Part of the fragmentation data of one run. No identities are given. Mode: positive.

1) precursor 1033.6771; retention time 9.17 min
733.456,19 | 732.455,109 | 731.449,240 | 713.430,24 | 431.232,65
430.228,262 | 429.222,1000 | 385.239,17 | 368.229,18 | 367.220,29
362.241,14 | 361.236,24 | 304.234,18 | 303.233,26

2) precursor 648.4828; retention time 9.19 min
520.366,459 | 519.364,1000 | 378.228,151 | 350.157,177 | 322.166,198
305.158,130 | 304.160,135 | 286.148,504 | 276.161,131 | 263.126,339
245.120,295 | 226.121,164 | 207.101,214 | 190.123,253

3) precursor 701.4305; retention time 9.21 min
701.433,1000 | 699.435,38 | 697.425,36 | 563.508,87 | 519.363,38
416.435,33 | 265.159,35 | 247.258,36 | 229.235,33 | 225.042,33
197.180,34 | 184.067,41 | 174.140,35 | 150.936,33

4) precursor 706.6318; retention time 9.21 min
706.629,1000 | 703.435,56 | 664.467,41 | 565.516,28 | 563.507,132
551.324,56 | 495.262,53 | 361.232,49 | 343.222,30 | 340.395,37
257.226,42 | 244.133,37 | 135.124,74 | 121.106,29

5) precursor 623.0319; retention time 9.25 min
623.032,1000 | 620.709,113 | 558.016,301 | 541.009,111 | 540.006,894
477.989,375 | 475.994,184 | 455.988,142 | 415.969,116 | 413.978,109
393.969,216 | 351.961,67 | 331.954,122 | 289.944,65

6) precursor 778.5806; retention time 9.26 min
778.581,1000 | 761.586,9 | 707.637,16 | 706.626,15 | 496.331,23
467.367,8 | 433.308,9 | 359.027,9 | 355.068,18 | 348.298,10
227.122,9 | 191.103,11 | 185.079,16 | 184.075,164

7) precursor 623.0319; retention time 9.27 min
623.033,881 | 620.702,86 | 558.016,294 | 541.006,126 | 540.006,1000
477.989,391 | 475.994,214 | 457.983,67 | 455.987,203 | 415.971,129
413.976,129 | 393.969,229 | 351.958,102 | 331.952,122

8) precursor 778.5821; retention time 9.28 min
778.580,1000 | 707.642,132 | 706.631,100 | 522.393,55 | 521.385,66
504.285,53 | 381.252,49 | 355.064,76 | 223.068,57 | 185.082,61
185.043,57 | 184.075,893 | 125.004,84 | 111.129,51

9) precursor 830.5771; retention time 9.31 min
830.576,1000 | 828.578,81 | 770.556,98 | 719.470,60 | 716.436,57
589.491,54 | 352.178,126 | 335.162,119 | 334.164,250 | 288.159,132
270.150,72 | 244.167,51 | 137.099,68 | 101.080,51

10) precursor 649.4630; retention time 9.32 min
649.464,1000 | 647.450,553 | 590.439,108 | 589.443,263 | 537.343,116
535.318,239 | 477.318,225 | 365.186,61 | 214.080,93 | 213.077,709
211.065,103 | 195.069,65 | 167.075,95 | 149.061,62

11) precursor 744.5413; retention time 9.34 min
744.540,1000 | 742.529,119 | 685.518,65 | 684.515,209 | 632.411,88
604.533,101 | 603.534,207 | 572.395,176 | 460.269,61 | 308.147,322
305.175,107 | 294.280,59 | 264.270,60 | 121.105,65

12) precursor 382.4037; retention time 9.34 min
382.403,814 | 380.384,106 | 343.367,55 | 341.360,279 | 340.356,1000
338.375,241 | 326.338,50 | 283.326,59 | 282.312,99 | 267.271,112
207.101,53 | 186.195,68 | 144.141,53 | 116.105,71

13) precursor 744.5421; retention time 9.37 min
744.536,1000 | 742.522,122 | 685.512,118 | 684.516,129 | 632.417,154
603.543,200 | 572.392,112 | 546.522,112 | 308.147,160 | 282.287,124
264.268,497 | 252.268,125 | 251.091,208 | 208.206,123

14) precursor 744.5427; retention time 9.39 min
744.536,1000 | 742.524,143 | 685.529,83 | 684.512,165 | 632.409,88
604.529,84 | 603.536,193 | 572.396,122 | 308.148,149 | 264.267,241
252.269,116 | 251.093,145 | 208.207,97 | 135.120,82

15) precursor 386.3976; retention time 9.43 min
369.395,49 | 368.388,165 | 339.374,60 | 338.376,103 | 302.341,50
301.326,168 | 300.324,1000 | 296.321,48 | 285.335,127 | 284.330,998
283.318,98 | 282.315,706 | 254.284,33 | 96.089,31

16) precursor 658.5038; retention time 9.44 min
658.500,1000 | 656.484,260 | 548.378,29 | 547.382,94 | 546.373,302
544.362,109 | 435.249,43 | 434.245,71 | 432.234,35 | 370.235,25
340.398,22 | 304.110,22 | 153.092,24 | 105.063,20

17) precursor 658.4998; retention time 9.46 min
658.504,1000 | 656.492,64 | 655.529,19 | 547.389,47 | 546.374,292
545.373,29 | 544.403,20 | 500.485,17 | 435.270,21 | 434.253,127
432.236,39 | 416.240,31 | 371.347,17 | 341.298,18

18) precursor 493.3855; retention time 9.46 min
493.384,978 | 382.264,249 | 381.261,1000 | 355.819,103 | 354.816,188
318.795,136 | 300.324,397 | 296.343,132 | 285.829,98 | 284.329,111
282.320,139 | 269.135,316 | 226.903,159 | 193.117,104

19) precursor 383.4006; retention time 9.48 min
383.398,1000 | 368.391,74 | 341.401,76 | 341.357,247 | 340.391,275
340.356,584 | 338.374,50 | 322.331,50 | 300.325,267 | 296.338,91
285.333,42 | 284.332,284 | 283.318,89 | 282.315,526

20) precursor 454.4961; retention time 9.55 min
452.520,506 | 452.447,22 | 400.404,18 | 338.372,25 | 311.351,16
310.351,20 | 302.335,29 | 301.326,188 | 300.325,1000 | 284.310,16
283.310,29 | 282.315,38 | 211.099,18 | 200.238,29

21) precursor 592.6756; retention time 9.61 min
592.673,1000 | 590.663,18 | 356.387,33 | 340.396,19 | 338.377,11
327.334,7 | 311.317,8 | 310.312,58 | 309.334,6 | 284.329,18
284.302,5 | 272.293,16 | 239.157,6 | 109.105,8

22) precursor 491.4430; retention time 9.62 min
491.439,1000 | 489.420,391 | 489.248,386 | 488.444,372 | 403.245,295
354.817,357 | 319.082,357 | 309.109,333 | 270.311,401 | 266.142,362
181.053,338 | 173.138,309 | 123.087,391 | 97.106,329

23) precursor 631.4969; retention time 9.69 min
629.571,55 | 587.436,101 | 586.436,282 | 531.378,196 | 530.374,734
475.318,317 | 474.312,1000 | 418.246,99 | 362.185,77 | 356.071,45
342.219,61 | 326.378,74 | 299.064,54 | 187.147,45

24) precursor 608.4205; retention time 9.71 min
608.415,856 | 606.655,1000 | 551.307,35 | 432.967,35 | 368.388,46
354.367,39 | 328.354,44 | 287.164,322 | 283.281,35 | 241.153,35
239.093,34 | 225.047,37 | 130.089,113 | 116.065,58

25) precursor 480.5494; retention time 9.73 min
480.548,1000 | 462.260,10 | 438.504,15 | 356.381,27 | 354.411,17
338.380,19 | 329.362,39 | 328.354,115 | 324.355,16 | 310.341,14
284.332,18 | 283.316,11 | 257.306,10 | 256.304,29

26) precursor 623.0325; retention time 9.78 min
623.033,808 | 620.703,166 | 558.016,274 | 541.005,89 | 540.005,1000
477.986,393 | 475.992,228 | 455.984,178 | 415.970,138 | 413.976,144
393.971,216 | 351.958,104 | 331.954,89 | 269.937,66

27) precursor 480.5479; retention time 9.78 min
480.548,1000 | 478.541,39 | 379.407,12 | 356.385,30 | 340.388,12
329.358,19 | 328.358,167 | 310.348,15 | 284.333,28 | 257.307,16
256.303,22 | 228.268,26 | 217.198,15 | 205.131,10

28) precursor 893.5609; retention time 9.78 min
893.557,170 | 891.612,20 | 616.282,20 | 615.261,275 | 614.266,33
597.474,24 | 584.232,36 | 555.234,36 | 542.238,25 | 541.247,86
540.241,267 | 539.239,1000 | 362.160,23 | 352.269,20

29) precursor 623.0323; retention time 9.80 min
623.036,913 | 620.710,224 | 558.015,289 | 541.010,135 | 540.006,1000
477.988,396 | 475.992,218 | 455.986,179 | 415.972,130 | 413.973,183
393.970,269 | 351.961,111 | 331.953,183 | 269.941,103

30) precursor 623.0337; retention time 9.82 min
623.032,1000 | 620.707,244 | 558.017,306 | 541.003,83 | 540.004,930
477.985,432 | 475.994,206 | 457.984,125 | 455.985,227 | 415.973,206
413.976,127 | 393.972,227 | 351.961,111 | 331.954,100

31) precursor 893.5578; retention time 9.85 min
893.566,141 | 616.252,96 | 615.256,165 | 541.253,165 | 540.241,548
539.240,1000 | 539.078,59 | 431.095,61 | 361.032,76 | 356.068,75
355.068,74 | 299.063,91 | 239.096,62 | 225.042,85

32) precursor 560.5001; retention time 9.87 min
560.498,1000 | 346.253,16 | 320.324,16 | 309.169,16 | 282.314,19
208.204,20 | 206.182,19 | 171.068,16

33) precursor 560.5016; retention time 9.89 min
560.501,1000 | 557.401,40 | 557.362,38 | 346.303,36 | 312.287,34
284.327,55 | 267.112,42 | 255.119,50 | 249.224,38 | 233.236,37
219.167,49 | 208.209,44 | 197.072,33 | 149.062,46

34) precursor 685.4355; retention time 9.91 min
685.431,1000 | 666.631,51 | 630.374,178 | 629.375,168 | 616.502,55
577.366,60 | 573.305,38 | 562.532,41 | 301.301,37 | 282.276,94
241.069,146 | 221.047,164 | 197.081,55 | 169.059,38

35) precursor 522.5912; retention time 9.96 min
522.595,1000 | 520.576,77 | 507.550,38 | 463.307,35 | 300.331,58
297.340,40 | 296.334,106 | 270.318,56 | 268.298,196 | 267.282,60
267.080,32 | 239.241,79 | 208.206,90 | 142.166,38

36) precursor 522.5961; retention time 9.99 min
522.594,1000 | 520.587,99 | 506.559,48 | 324.365,44 | 300.333,52
296.331,63 | 284.328,90 | 272.294,65 | 270.311,102 | 268.302,203
268.261,57 | 267.268,75 | 239.234,48 | 106.091,44

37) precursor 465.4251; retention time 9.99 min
465.425,1000 | 463.302,157 | 380.158,128 | 356.390,276 | 351.180,97
340.389,177 | 338.388,107 | 338.328,96 | 321.205,92 | 284.329,113
181.090,106 | 179.109,102 | 149.024,114 | 138.089,92

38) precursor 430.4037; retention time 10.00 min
430.402,1000 | 398.372,46 | 383.405,51 | 382.391,42 | 316.127,39
290.254,42 | 237.106,49 | 216.172,46 | 200.112,44 | 187.015,44
180.168,55 | 175.156,38 | 165.094,42 | 117.966,38

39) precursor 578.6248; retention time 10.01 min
578.623,1000 | 575.427,69 | 438.402,72 | 352.403,41 | 327.332,39
323.199,36 | 301.326,90 | 301.207,43 | 300.326,414 | 284.355,49
283.315,42 | 267.264,48 | 176.065,36 | 122.113,36

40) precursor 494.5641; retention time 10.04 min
494.563,1000 | 492.549,43 | 339.396,38 | 338.381,66 | 336.796,48
328.355,43 | 301.326,38 | 300.328,227 | 284.332,45 | 270.316,49
218.927,38 | 212.212,42 | 196.132,33 | 97.102,46

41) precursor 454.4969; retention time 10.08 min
452.515,594 | 329.347,19 | 310.311,19 | 301.327,279 | 300.325,1000
284.314,26 | 283.324,33 | 282.319,88 | 256.304,33 | 211.085,17
208.178,19 | 200.242,22 | 174.062,21 | 132.106,19

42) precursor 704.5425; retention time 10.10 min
463.289,161 | 462.283,480 | 434.288,456 | 350.160,769 | 323.168,153
322.165,965 | 305.160,193 | 304.154,792 | 287.148,205 | 286.142,1000
276.159,193 | 263.126,133 | 245.120,396 | 190.124,498

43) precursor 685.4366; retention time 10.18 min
685.434,1000

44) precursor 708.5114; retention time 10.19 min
665.463,74 | 664.462,245 | 663.454,505 | 609.398,67 | 608.397,327
607.394,799 | 553.333,75 | 552.333,357 | 551.330,1000 | 497.271,48
496.269,262 | 495.266,886 | 440.209,56 | 439.204,176

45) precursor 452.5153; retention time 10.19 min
452.518,1000 | 450.507,54 | 356.323,35 | 301.330,106 | 300.327,745
284.333,66 | 282.311,60 | 263.122,38 | 255.207,27 | 200.238,50
184.175,28 | 165.048,29 | 159.084,32 | 99.089,39

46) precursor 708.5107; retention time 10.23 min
665.463,54 | 664.457,200 | 663.454,455 | 609.397,84 | 608.394,333
607.392,830 | 553.336,81 | 552.331,359 | 551.328,1000 | 497.273,40
496.269,262 | 495.265,946 | 440.206,48 | 439.203,170

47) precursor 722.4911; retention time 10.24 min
686.438,82 | 685.435,1000 | 664.459,90 | 663.454,191 | 609.396,30
608.394,153 | 607.390,359 | 553.331,34 | 552.331,194 | 551.328,528
497.272,28 | 496.269,181 | 495.264,523 | 439.202,107

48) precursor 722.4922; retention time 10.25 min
686.438,61 | 685.434,1000 | 664.456,54 | 663.455,128 | 609.397,25
608.392,120 | 607.389,269 | 553.330,24 | 552.330,133 | 551.327,363
497.271,26 | 496.268,123 | 495.264,363 | 439.202,63

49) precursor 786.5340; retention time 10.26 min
664.457,42 | 663.450,87 | 608.393,83 | 607.390,153 | 552.334,57
551.326,173 | 496.268,59 | 495.261,154 | 185.079,26 | 184.073,41
125.087,166 | 124.091,1000 | 123.096,77 | 122.099,29

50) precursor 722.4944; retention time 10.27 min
686.439,69 | 685.436,1000 | 664.456,31 | 663.454,67 | 608.395,56
607.390,141 | 553.337,15 | 552.332,79 | 551.326,220 | 497.271,20
496.266,78 | 495.265,239 | 440.205,15 | 439.203,54

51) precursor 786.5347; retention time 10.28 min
664.472,26 | 663.457,57 | 608.391,48 | 607.396,99 | 552.321,27
551.326,105 | 496.266,53 | 495.266,86 | 439.205,17 | 184.077,58
125.087,169 | 124.091,1000 | 123.096,66 | 122.101,26

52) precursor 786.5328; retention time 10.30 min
784.494,31 | 720.643,31 | 664.460,33 | 608.382,32 | 607.390,121
552.324,49 | 551.328,103 | 496.259,30 | 495.271,120 | 184.075,137
126.084,28 | 125.088,212 | 124.091,1000 | 123.095,38

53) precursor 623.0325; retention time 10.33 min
623.033,909 | 620.706,374 | 558.014,262 | 541.005,105 | 540.005,1000
477.990,478 | 475.996,178 | 455.984,232 | 415.974,230 | 413.975,117
393.973,230 | 351.961,118 | 331.951,119 | 300.326,113

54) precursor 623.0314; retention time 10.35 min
623.033,827 | 621.414,80 | 620.707,303 | 620.639,109 | 558.018,346
540.005,1000 | 477.990,457 | 475.995,215 | 455.988,179 | 415.974,143
413.972,159 | 393.971,236 | 331.954,249 | 291.940,114

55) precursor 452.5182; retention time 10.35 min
452.517,1000 | 450.505,29 | 435.486,19 | 408.435,24 | 308.334,18
300.322,190 | 284.337,27 | 282.316,32 | 281.296,17 | 249.150,18
200.252,28 | 200.236,22 | 175.037,17 | 133.067,16

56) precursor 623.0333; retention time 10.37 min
623.032,1000 | 620.703,517 | 558.018,389 | 541.009,229 | 540.004,837
477.987,490 | 475.991,248 | 455.987,235 | 415.970,277 | 413.977,167
393.967,355 | 351.962,122 | 331.950,152 | 300.324,147

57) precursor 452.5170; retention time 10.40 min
452.517,1000 | 450.506,37 | 407.246,32 | 318.808,24 | 316.184,23
301.327,34 | 300.325,122 | 284.338,27 | 282.320,34 | 228.252,23
200.243,73 | 172.142,26 | 160.043,23 | 137.066,25

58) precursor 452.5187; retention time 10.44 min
452.517,1000 | 450.509,56 | 434.426,19 | 356.380,29 | 340.116,19
326.345,30 | 308.330,20 | 301.325,29 | 300.325,142 | 284.334,36
282.315,44 | 228.264,19 | 200.234,21 | 147.119,23

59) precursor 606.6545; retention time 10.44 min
606.654,1000 | 591.668,44 | 590.659,63 | 510.383,34 | 353.396,33
352.381,48 | 328.362,70 | 326.380,43 | 323.326,38 | 296.334,72
284.328,42 | 284.304,58 | 175.119,32 | 135.123,34

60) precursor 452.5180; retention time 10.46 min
452.517,1000 | 450.888,17 | 338.382,25 | 337.782,19 | 326.830,23
301.339,17 | 300.330,152 | 284.329,43 | 282.310,43 | 272.303,17
240.273,22 | 228.271,26 | 135.132,19 | 95.055,17

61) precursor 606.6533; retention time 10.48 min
606.652,1000 | 604.640,34 | 604.475,31 | 590.665,56 | 520.577,36
356.396,33 | 353.393,35 | 352.401,67 | 340.399,30 | 328.352,70
323.331,48 | 296.329,72 | 284.295,79 | 282.314,31

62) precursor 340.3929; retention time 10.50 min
340.393,1000 | 310.356,11 | 298.359,7 | 296.319,8 | 283.315,9
282.313,17 | 272.294,85 | 255.305,8 | 254.285,101 | 254.250,8
240.269,28 | 226.261,9 | 222.128,11 | 188.124,10

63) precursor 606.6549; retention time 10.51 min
606.655,1000 | 604.668,44 | 604.629,30 | 590.669,55 | 356.383,38
352.390,84 | 340.386,28 | 326.381,35 | 323.329,51 | 300.329,25
296.333,69 | 284.297,61 | 282.274,27 | 113.101,27

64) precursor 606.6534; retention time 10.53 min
606.653,1000 | 604.609,26 | 603.446,36 | 590.667,27 | 574.413,28
354.357,29 | 328.348,35 | 323.193,43 | 298.347,29 | 296.332,101
285.317,28 | 284.302,35 | 268.295,40 | 96.931,30

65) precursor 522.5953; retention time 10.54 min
522.592,1000 | 520.582,136 | 507.575,35 | 506.561,38 | 370.369,40
352.352,90 | 326.340,32 | 297.335,38 | 296.329,165 | 268.295,143
267.267,50 | 256.314,32 | 239.236,51 | 174.065,30

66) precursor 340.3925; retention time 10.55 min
340.392,1000 | 310.345,23 | 296.320,17 | 282.315,21 | 282.129,12
272.296,114 | 255.291,14 | 254.285,105 | 254.251,11 | 226.257,12
188.200,11 | 184.208,15 | 156.177,10 | 153.099,11

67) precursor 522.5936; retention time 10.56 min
522.596,1000 | 506.565,37 | 371.363,35 | 352.369,37 | 323.328,46
300.331,38 | 297.329,38 | 296.326,121 | 270.313,103 | 269.285,46
268.295,104 | 267.271,87 | 239.238,98 | 97.106,44

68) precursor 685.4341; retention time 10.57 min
685.433,1000 | 681.302,26 | 622.030,26 | 619.504,25 | 618.508,33
617.503,26 | 616.500,217 | 615.500,504 | 387.252,34 | 367.313,34
360.244,29 | 338.288,33 | 265.247,31 | 137.067,28

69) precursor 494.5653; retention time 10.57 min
494.563,1000 | 492.550,46 | 462.455,38 | 426.793,41 | 408.777,40
338.373,39 | 301.332,78 | 300.323,117 | 284.339,44 | 270.320,52
242.293,43 | 240.270,39 | 224.896,44 | 117.077,39

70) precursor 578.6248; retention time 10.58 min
578.626,1000 | 576.411,61 | 431.129,37 | 356.387,66 | 338.371,38
301.329,161 | 300.328,538 | 300.254,46 | 239.234,50 | 179.157,34
137.130,40 | 125.085,36 | 110.112,37 | 109.083,37

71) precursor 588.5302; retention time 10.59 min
588.533,1000 | 586.552,187 | 585.608,105 | 558.003,111 | 308.184,86
284.327,106 | 275.079,94 | 205.055,90 | 190.971,87

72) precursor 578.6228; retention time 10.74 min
578.618,1000 | 575.418,121 | 560.607,47 | 353.358,44 | 340.386,51
327.390,60 | 326.341,59 | 301.329,49 | 300.324,598 | 296.327,51
295.303,99 | 282.313,123 | 268.297,57 | 213.240,47

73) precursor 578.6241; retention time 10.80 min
578.624,1000 | 576.613,52 | 576.539,54 | 560.624,40 | 384.416,55
338.377,65 | 328.356,44 | 310.347,44 | 301.319,75 | 300.324,673
268.275,43 | 267.271,51 | 203.103,46 | 95.094,59

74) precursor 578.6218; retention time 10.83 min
578.629,1000 | 576.623,63 | 576.406,100 | 575.408,122 | 443.343,64
340.395,63 | 338.377,103 | 301.331,148 | 300.324,556 | 284.340,100
282.323,110 | 268.268,76 | 95.092,66 | 95.056,68

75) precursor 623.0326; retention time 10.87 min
623.033,1000 | 621.409,205 | 620.708,780 | 620.634,172 | 558.017,302
541.005,217 | 540.008,866 | 477.990,363 | 475.995,207 | 455.994,188
415.971,133 | 393.970,330 | 351.963,149 | 300.326,189

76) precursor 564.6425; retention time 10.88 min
564.642,1000 | 562.630,87 | 562.491,53 | 561.619,44 | 561.508,53
548.573,51 | 508.575,50 | 353.156,41 | 327.348,41 | 310.306,109
300.290,57 | 282.283,171 | 229.081,40 | 201.052,43

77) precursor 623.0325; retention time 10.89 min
623.032,1000 | 620.712,671 | 558.024,369 | 541.001,152 | 540.011,725
477.986,284 | 475.990,271 | 457.982,141 | 455.986,198 | 415.983,107
413.986,134 | 393.966,201 | 331.951,139 | 300.324,152

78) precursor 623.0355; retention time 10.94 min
623.032,746 | 621.419,122 | 620.704,1000 | 558.016,326 | 541.016,220
540.005,989 | 477.991,402 | 475.986,316 | 455.989,172 | 415.970,217
413.973,198 | 393.970,245 | 311.945,117 | 300.327,172

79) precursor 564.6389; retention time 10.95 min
564.642,1000 | 562.611,51 | 547.557,58 | 352.370,50 | 328.361,56
310.312,98 | 300.286,127 | 284.324,55 | 283.308,79 | 282.281,159
265.250,49 | 226.965,47 | 204.062,47 | 185.017,47

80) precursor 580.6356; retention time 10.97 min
580.633,603 | 578.622,1000 | 578.548,68 | 475.302,58 | 338.379,168
324.356,75 | 302.331,83 | 301.336,141 | 300.328,875 | 296.334,92
295.303,64 | 282.313,81 | 188.025,59 | 151.149,51

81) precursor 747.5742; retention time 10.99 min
747.577,1000 | 745.561,211 | 636.485,78 | 635.451,143 | 633.436,50
591.460,48 | 424.296,38 | 354.421,48 | 311.114,40 | 301.075,44
279.128,53 | 251.123,43 | 242.286,47 | 195.070,55

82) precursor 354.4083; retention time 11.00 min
354.408,1000 | 310.348,8 | 301.329,24 | 300.326,360 | 282.314,39

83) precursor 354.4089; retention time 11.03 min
354.408,1000 | 310.347,11 | 301.328,27 | 300.326,308 | 286.306,5
282.315,35 | 198.222,8

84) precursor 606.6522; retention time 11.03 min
606.652,1000 | 604.491,32 | 604.444,28 | 540.983,21 | 354.359,25
352.355,23 | 328.346,27 | 324.327,25 | 323.342,23 | 296.345,37
282.318,29 | 281.307,29 | 213.088,27 | 133.982,34

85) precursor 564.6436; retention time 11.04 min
564.639,1000 | 562.645,47 | 548.581,66 | 508.575,40 | 312.370,66
312.326,63 | 310.314,40 | 309.316,37 | 300.287,114 | 296.334,80
284.336,87 | 282.274,116 | 281.297,40 | 183.113,40

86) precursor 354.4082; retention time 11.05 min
354.408,1000 | 310.346,11 | 301.330,25 | 300.325,254 | 283.320,5
282.315,30

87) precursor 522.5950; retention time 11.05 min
522.594,1000 | 520.580,127 | 506.567,46 | 354.371,47 | 323.328,44
296.331,120 | 282.315,41 | 270.318,67 | 269.302,51 | 268.303,171
267.269,33 | 243.058,31 | 239.238,51 | 109.110,43

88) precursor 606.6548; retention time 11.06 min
606.656,1000 | 604.637,56 | 603.455,29 | 589.609,26 | 588.636,27
389.368,27 | 328.364,74 | 323.328,39 | 319.016,25 | 301.229,35
296.329,30 | 284.296,45 | 282.314,60 | 256.229,29

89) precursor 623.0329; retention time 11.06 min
623.029,835 | 620.711,1000 | 620.653,183 | 558.018,265 | 541.006,146
540.011,974 | 477.989,387 | 476.001,240 | 455.990,206 | 415.967,265
413.979,212 | 393.969,313 | 331.951,149 | 300.324,214

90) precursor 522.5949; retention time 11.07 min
522.595,1000 | 520.579,55 | 520.503,37 | 354.375,33 | 296.330,102
295.202,32 | 284.330,41 | 270.317,164 | 269.299,43 | 268.299,118
267.266,35 | 256.293,45 | 240.273,52 | 239.236,77

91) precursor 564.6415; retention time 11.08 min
564.642,1000 | 562.624,72 | 562.571,64 | 548.576,71 | 352.353,55
328.354,52 | 312.324,84 | 310.307,71 | 300.294,49 | 284.333,56
282.313,82 | 282.282,173 | 281.285,59 | 270.324,52

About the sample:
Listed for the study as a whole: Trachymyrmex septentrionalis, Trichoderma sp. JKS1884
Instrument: maXis
Study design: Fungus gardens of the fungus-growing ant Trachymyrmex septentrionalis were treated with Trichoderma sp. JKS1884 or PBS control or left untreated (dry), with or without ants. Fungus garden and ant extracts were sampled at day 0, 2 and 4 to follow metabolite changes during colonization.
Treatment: Trichoderma sp. JKS1884
Material: fungus garden
Time: day 4
Extract: dichloromethane:methanol 2:1
Dataset: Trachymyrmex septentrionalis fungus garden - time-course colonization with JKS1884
